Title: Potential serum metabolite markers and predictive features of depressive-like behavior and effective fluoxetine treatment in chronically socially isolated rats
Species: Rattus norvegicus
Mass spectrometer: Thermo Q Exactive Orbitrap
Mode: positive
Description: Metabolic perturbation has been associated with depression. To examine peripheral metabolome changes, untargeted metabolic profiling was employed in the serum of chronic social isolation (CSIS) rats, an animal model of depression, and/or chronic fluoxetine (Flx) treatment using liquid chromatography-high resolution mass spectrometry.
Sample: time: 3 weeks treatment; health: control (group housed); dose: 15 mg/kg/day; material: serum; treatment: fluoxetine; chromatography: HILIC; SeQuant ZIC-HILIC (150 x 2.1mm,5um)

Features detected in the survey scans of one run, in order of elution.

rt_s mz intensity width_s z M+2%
10 60.0446 4.1e5 14 - -
14 105.0421 3.4e5 25 - -
14 370.3669 1.9e5 18 1 -
14 343.3389 8.8e4 18 - -
14 105.1101 6.7e4 22 - -
17 60.0446 5.0e5 22 - -
17 108.0680 3.7e5 70 - -
21 64.0159 2.7e5 32 - -
21 70.0651 3.6e4 32 - -
24 83.0699 3.9e4 47 - -
24 83.0441 1.9e4 29 - -
32 61.0399 2.6e5 22 - -
35 83.0812 2.7e4 39 - -
43 104.1068 1.3e6 14 1 -
43 88.0391 6.7e5 14 - -
43 211.1325 5.3e5 31 - -
43 81.0473 4.3e4 18 - -
43 371.3707 2.2e4 18 - -
43 158.1173 2.2e4 18 - -
53 706.6105 1.3e6 10 1 -
53 687.5682 1.2e6 13 - -
53 383.3297 4.5e5 13 - -
53 896.7674 2.9e5 20 1 -
53 599.5016 1.2e5 20 - -
56 317.2103 1.4e6 13 - -
56 319.2259 1.3e6 13 - -
56 117.0697 1.0e6 13 - -
56 119.0854 8.3e5 13 - -
56 131.0854 7.9e5 10 - -
56 295.2261 6.9e5 13 - -
56 299.1998 6.0e5 10 - -
56 147.1166 6.0e5 17 - -
56 315.1948 5.9e5 10 - -
56 333.2052 5.7e5 13 - -
56 165.0907 5.5e5 13 - -
56 129.0697 5.3e5 10 - -
56 115.0541 5.2e5 13 - -
56 105.0698 5.2e5 10 - -
56 135.1166 5.0e5 10 - -
56 149.0959 4.9e5 10 - -
